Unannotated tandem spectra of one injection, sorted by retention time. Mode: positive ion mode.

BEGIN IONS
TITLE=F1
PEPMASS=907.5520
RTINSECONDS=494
107.0829 33
133.0789 37
149.0545 73
205.1212 29
273.2458 26
323.2577 27
327.1255 25
372.2054 25
411.3598 203
412.3630 118
415.2372 31
429.3740 29
534.7756 25
543.7878 33
559.3302 38
570.6042 27
591.3090 29
591.3547 32
592.4283 26
672.3124 27
905.5560 73
907.5526 999
END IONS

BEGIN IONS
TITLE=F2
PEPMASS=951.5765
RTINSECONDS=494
90.0851 33
105.0622 31
127.1389 30
158.1228 34
163.0727 36
227.1297 31
253.2203 30
271.8140 30
365.1312 54
398.1930 37
411.3663 33
431.8330 34
443.2346 65
446.2379 30
471.8460 30
547.3380 31
613.3961 34
631.4161 32
788.5416 32
949.5493 31
949.6564 33
951.5724 999
END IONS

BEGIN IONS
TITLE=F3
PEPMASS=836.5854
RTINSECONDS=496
133.0806 112
141.1599 165
149.0528 96
169.0242 69
177.1082 70
184.0722 188
185.1859 74
222.1375 73
229.2125 150
273.2401 102
309.2754 108
459.2676 76
495.2520 451
496.2568 66
497.2616 90
503.2940 72
547.3259 66
679.4094 170
819.5587 999
820.5618 322
821.5579 87
833.5259 104
END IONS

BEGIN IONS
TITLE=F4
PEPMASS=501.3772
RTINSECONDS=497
99.1348 17
105.0249 27
119.0462 17
121.0589 51
123.0871 16
127.1434 15
154.0861 17
165.0856 20
201.1717 23
209.1113 19
215.0866 17
261.1133 88
261.1502 16
279.2271 16
315.1765 49
334.2835 16
357.2589 16
428.3579 15
498.3592 20
498.8015 24
499.3701 343
501.3747 999
END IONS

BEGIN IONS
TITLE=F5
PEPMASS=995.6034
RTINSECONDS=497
143.0876 28
151.1414 34
179.0790 24
255.1609 28
263.1003 28
265.1574 27
337.1007 27
411.3771 48
433.9679 30
453.2574 26
467.2446 29
479.2561 40
540.9147 28
547.3186 38
585.1089 30
615.9938 29
629.2906 25
651.3295 48
689.8086 24
716.3564 27
992.6595 29
995.5993 999
END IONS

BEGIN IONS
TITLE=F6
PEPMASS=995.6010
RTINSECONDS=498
149.0553 28
177.1058 42
189.1070 22
255.2177 21
307.2608 21
311.2922 28
341.1982 23
401.0902 22
405.2144 21
425.8258 23
461.7431 24
468.7494 24
514.2546 21
539.6046 24
615.5769 24
651.0773 22
655.7126 24
684.9291 21
991.5783 23
993.5660 27
993.5938 30
995.6039 999
END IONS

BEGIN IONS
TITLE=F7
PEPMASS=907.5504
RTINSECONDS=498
177.1096 52
184.0684 38
198.1176 34
309.2806 36
321.2470 56
365.1376 36
411.3563 192
412.3642 45
415.2537 36
430.3763 35
435.2220 35
488.2473 39
495.2542 42
567.3163 49
591.3113 83
591.4167 47
708.3667 36
725.3215 38
904.5610 58
905.5139 47
905.6013 35
907.5459 999
END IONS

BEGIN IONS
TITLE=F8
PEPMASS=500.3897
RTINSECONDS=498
89.0538 230
121.0623 999
147.0401 168
147.0723 249
154.0828 258
163.1103 435
165.0883 677
174.1083 207
177.1023 171
224.1915 261
245.1507 205
261.1063 923
281.1268 199
289.2503 410
315.1763 584
331.2168 174
333.2777 432
367.1116 172
464.8043 175
497.2703 211
498.2929 208
498.3616 227
END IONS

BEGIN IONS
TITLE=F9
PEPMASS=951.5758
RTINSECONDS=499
133.0827 30
163.0744 32
171.0954 30
177.1218 34
221.1459 26
268.1013 23
280.1673 22
293.2103 28
309.2771 51
422.9739 32
479.2687 42
480.2764 33
481.2398 28
495.2574 47
496.2610 33
499.3705 74
609.3336 33
712.9565 24
875.5345 24
949.5505 28
949.6385 28
951.5719 999
END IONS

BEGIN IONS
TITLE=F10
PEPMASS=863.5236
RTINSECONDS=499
83.0849 26
105.0281 27
133.0817 68
175.0893 39
177.1073 59
184.0728 21
291.1941 22
291.2325 60
307.2607 27
309.2751 26
327.1228 21
331.1950 29
417.2280 24
419.2383 25
424.1382 21
495.2462 45
505.3505 20
583.2937 33
629.4579 22
860.5179 52
861.5385 45
863.5240 999
END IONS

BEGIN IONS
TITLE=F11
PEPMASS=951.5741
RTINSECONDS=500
133.0749 33
169.0848 24
185.1886 30
296.2243 27
309.2727 35
459.2578 36
461.3166 32
477.2162 33
479.2580 67
479.3397 25
480.2523 41
495.2506 61
496.2498 37
503.2984 26
544.8910 25
551.2300 29
606.3219 26
744.4404 28
947.7103 29
948.6313 29
950.0600 28
951.5740 999
END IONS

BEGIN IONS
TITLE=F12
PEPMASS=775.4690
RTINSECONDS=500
105.0291 44
184.0704 661
185.0720 82
186.0751 29
199.1646 29
228.1221 30
248.2099 29
307.2721 36
309.2762 39
311.2879 30
337.1027 65
415.2387 35
459.2774 32
463.3217 40
535.2947 36
559.3110 31
631.5542 29
772.6197 45
773.4879 50
773.5829 42
773.6251 59
775.4707 999
END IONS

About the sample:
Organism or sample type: Homo sapiens
Mass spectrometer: maXis
Study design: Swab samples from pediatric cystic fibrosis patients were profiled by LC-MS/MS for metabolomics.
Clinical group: pediatric cystic fibrosis
Method: maXis LC-MS/MS
Title: Pediatric CF samples
